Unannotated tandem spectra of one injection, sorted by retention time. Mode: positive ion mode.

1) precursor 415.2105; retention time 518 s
119.0853 (rel. 39)
221.0825 (rel. 6)
294.0045 (rel. 6)
295.0032 (rel. 6)
311.0108 (rel. 5)
328.8129 (rel. 4)
332.9550 (rel. 6)
355.1298 (rel. 8)
398.2990 (rel. 6)
415.2114 (rel. 100)

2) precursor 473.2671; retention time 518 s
59.0627 (rel. 25)
116.9696 (rel. 2)
195.0365 (rel. 19)
200.0608 (rel. 2)
237.0833 (rel. 14)
279.0658 (rel. 1)
279.0923 (rel. 7)
412.9695 (rel. 2)
415.2125 (rel. 1)
473.2644 (rel. 100)

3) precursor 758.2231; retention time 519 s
147.0656 (rel. 2)
184.0732 (rel. 7)
221.0845 (rel. 3)
281.0515 (rel. 16)
341.0191 (rel. 7)
355.0708 (rel. 5)
415.0352 (rel. 5)
429.0880 (rel. 8)
503.1073 (rel. 12)
758.2216 (rel. 100)

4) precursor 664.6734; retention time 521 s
59.0606 (rel. 11)
278.2812 (rel. 17)
279.2878 (rel. 18)
496.2647 (rel. 7)
608.3903 (rel. 10)
628.6355 (rel. 8)
629.5534 (rel. 14)
646.6388 (rel. 100)
647.5460 (rel. 15)
647.6660 (rel. 16)

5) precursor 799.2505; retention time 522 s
59.0622 (rel. 4)
184.0729 (rel. 14)
217.0175 (rel. 64)
393.0432 (rel. 3)
411.0470 (rel. 100)
587.0411 (rel. 4)
587.0688 (rel. 6)
605.0754 (rel. 35)
781.0886 (rel. 2)
799.2455 (rel. 54)

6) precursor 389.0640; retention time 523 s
116.9686 (rel. 26)
134.9791 (rel. 3)
152.9892 (rel. 2)
195.0365 (rel. 100)
329.0054 (rel. 1)
371.0534 (rel. 21)
389.0663 (rel. 8)

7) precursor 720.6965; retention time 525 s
59.0623 (rel. 7)
184.0775 (rel. 4)
253.2521 (rel. 1)
264.2717 (rel. 1)
579.5355 (rel. 44)
644.6285 (rel. 1)
662.6431 (rel. 1)
667.4312 (rel. 1)
703.4650 (rel. 1)
720.6942 (rel. 100)

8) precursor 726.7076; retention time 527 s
59.0626 (rel. 8)
195.0357 (rel. 6)
369.3515 (rel. 5)
453.3505 (rel. 5)
668.5582 (rel. 5)
668.6238 (rel. 58)
685.4377 (rel. 13)
691.5542 (rel. 6)
709.3821 (rel. 6)
726.7021 (rel. 100)

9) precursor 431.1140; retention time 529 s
116.9680 (rel. 14)
134.9785 (rel. 3)
152.9898 (rel. 2)
195.0357 (rel. 59)
237.0823 (rel. 100)
371.0499 (rel. 1)
413.1038 (rel. 1)

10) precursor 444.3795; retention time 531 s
59.0620 (rel. 44)
185.1208 (rel. 10)
250.1772 (rel. 14)
347.3227 (rel. 9)
382.1823 (rel. 5)
384.2058 (rel. 5)
384.2304 (rel. 8)
427.3177 (rel. 20)
427.3737 (rel. 13)
444.3785 (rel. 100)

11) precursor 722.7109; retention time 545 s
59.0629 (rel. 11)
278.2836 (rel. 1)
607.5652 (rel. 1)
646.6481 (rel. 4)
664.6608 (rel. 1)
687.4754 (rel. 1)
704.6918 (rel. 3)
705.5007 (rel. 4)
720.3997 (rel. 1)
722.7128 (rel. 100)

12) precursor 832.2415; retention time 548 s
184.0711 (rel. 5)
221.0828 (rel. 3)
281.0501 (rel. 7)
341.0195 (rel. 4)
355.0689 (rel. 23)
415.0329 (rel. 3)
429.0904 (rel. 2)
577.1241 (rel. 2)
773.4983 (rel. 5)
832.2373 (rel. 100)

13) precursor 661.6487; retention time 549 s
293.2086 (rel. 3)
346.3315 (rel. 8)
360.3545 (rel. 10)
505.5262 (rel. 1)
626.6137 (rel. 100)
661.6435 (rel. 17)

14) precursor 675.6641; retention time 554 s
360.3532 (rel. 57)
640.6287 (rel. 100)
658.6382 (rel. 3)
675.6666 (rel. 14)

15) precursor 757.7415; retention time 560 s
83.0873 (rel. 2)
100.1130 (rel. 41)
184.0742 (rel. 4)
337.2412 (rel. 13)
338.2433 (rel. 10)
355.2516 (rel. 3)
398.2940 (rel. 2)
697.5893 (rel. 43)
715.5964 (rel. 3)
757.7427 (rel. 100)

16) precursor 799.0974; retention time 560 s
184.0726 (rel. 1)
217.0179 (rel. 64)
264.2690 (rel. 1)
393.0352 (rel. 3)
411.0464 (rel. 100)
518.4931 (rel. 2)
587.0628 (rel. 4)
605.0761 (rel. 27)
799.0995 (rel. 14)

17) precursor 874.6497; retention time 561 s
217.0179 (rel. 46)
575.5129 (rel. 1)
577.5091 (rel. 2)
601.5120 (rel. 1)
680.6210 (rel. 100)
797.5670 (rel. 1)
874.6476 (rel. 88)

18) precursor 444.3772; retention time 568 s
59.0627 (rel. 51)
185.1160 (rel. 12)
250.1793 (rel. 16)
315.1855 (rel. 12)
384.2114 (rel. 23)
399.2546 (rel. 14)
409.3723 (rel. 13)
427.3086 (rel. 29)
427.3808 (rel. 24)
444.3803 (rel. 100)

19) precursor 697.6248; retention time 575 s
59.0643 (rel. 16)
400.3691 (rel. 5)
582.5506 (rel. 14)
600.4702 (rel. 11)
661.6097 (rel. 10)
697.6151 (rel. 100)

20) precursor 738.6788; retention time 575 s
439.3772 (rel. 100)
465.3920 (rel. 91)
467.4102 (rel. 36)
493.4246 (rel. 54)
495.4357 (rel. 24)
521.4579 (rel. 35)
523.4706 (rel. 11)
549.4906 (rel. 34)
577.5168 (rel. 47)
720.7225 (rel. 20)

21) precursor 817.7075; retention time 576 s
59.0617 (rel. 2)
184.0733 (rel. 11)
185.0767 (rel. 2)
518.4184 (rel. 2)
545.4533 (rel. 3)
758.5043 (rel. 1)
758.5533 (rel. 5)
759.5717 (rel. 28)
800.7440 (rel. 2)
817.7012 (rel. 100)

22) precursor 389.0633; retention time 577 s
116.9681 (rel. 27)
134.9788 (rel. 4)
152.9883 (rel. 2)
195.0367 (rel. 100)
329.0033 (rel. 2)
371.0556 (rel. 19)
389.0668 (rel. 6)

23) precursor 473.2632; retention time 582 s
59.0624 (rel. 20)
114.9491 (rel. 1)
116.9661 (rel. 4)
195.0348 (rel. 22)
237.0832 (rel. 21)
279.0938 (rel. 10)
473.2652 (rel. 100)

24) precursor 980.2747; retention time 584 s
221.0854 (rel. 4)
281.0518 (rel. 9)
299.0674 (rel. 4)
341.0285 (rel. 5)
355.0710 (rel. 10)
429.0980 (rel. 9)
503.1087 (rel. 8)
786.5974 (rel. 12)
898.6974 (rel. 6)
980.2826 (rel. 100)

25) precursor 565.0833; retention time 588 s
116.9684 (rel. 3)
134.9781 (rel. 2)
161.0271 (rel. 3)
195.0353 (rel. 31)
268.9506 (rel. 3)
294.9966 (rel. 2)
310.9980 (rel. 7)
329.0065 (rel. 16)
371.0534 (rel. 100)
565.0814 (rel. 9)

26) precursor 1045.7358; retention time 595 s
116.9679 (rel. 5)
134.9796 (rel. 1)
195.0359 (rel. 100)
899.6899 (rel. 2)
900.7071 (rel. 2)
1045.7365 (rel. 94)

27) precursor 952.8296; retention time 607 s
100.1122 (rel. 7)
184.0722 (rel. 1)
670.4810 (rel. 1)
758.5686 (rel. 16)
758.6296 (rel. 1)
845.5351 (rel. 1)
881.7592 (rel. 1)
905.6531 (rel. 1)
925.7277 (rel. 4)
952.8267 (rel. 100)

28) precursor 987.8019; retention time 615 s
59.0632 (rel. 3)
132.1008 (rel. 4)
575.5001 (rel. 3)
902.7151 (rel. 4)
905.7460 (rel. 13)
919.6382 (rel. 2)
919.6700 (rel. 11)
927.7001 (rel. 34)
984.6315 (rel. 4)
987.8123 (rel. 100)

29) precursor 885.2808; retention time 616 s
563.4996 (rel. 20)
580.8324 (rel. 44)
581.8360 (rel. 29)
587.5049 (rel. 12)
612.8830 (rel. 20)
613.8951 (rel. 13)
866.8328 (rel. 31)
867.8362 (rel. 19)
878.7266 (rel. 41)
885.2841 (rel. 100)

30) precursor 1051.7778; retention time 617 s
116.9686 (rel. 4)
134.9773 (rel. 1)
184.0734 (rel. 5)
195.0363 (rel. 90)
196.0394 (rel. 18)
197.0390 (rel. 2)
877.7307 (rel. 2)
878.7268 (rel. 2)
1016.8264 (rel. 1)
1051.7771 (rel. 100)

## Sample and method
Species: Homo sapiens
Study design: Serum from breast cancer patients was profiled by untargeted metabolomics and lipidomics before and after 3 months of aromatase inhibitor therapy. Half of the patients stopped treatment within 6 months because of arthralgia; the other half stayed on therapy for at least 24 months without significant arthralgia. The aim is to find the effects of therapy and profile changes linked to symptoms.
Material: serum
Clinical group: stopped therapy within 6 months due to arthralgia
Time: 3 months
Treatment: aromatase inhibitor therapy
Method: positive mode
Study: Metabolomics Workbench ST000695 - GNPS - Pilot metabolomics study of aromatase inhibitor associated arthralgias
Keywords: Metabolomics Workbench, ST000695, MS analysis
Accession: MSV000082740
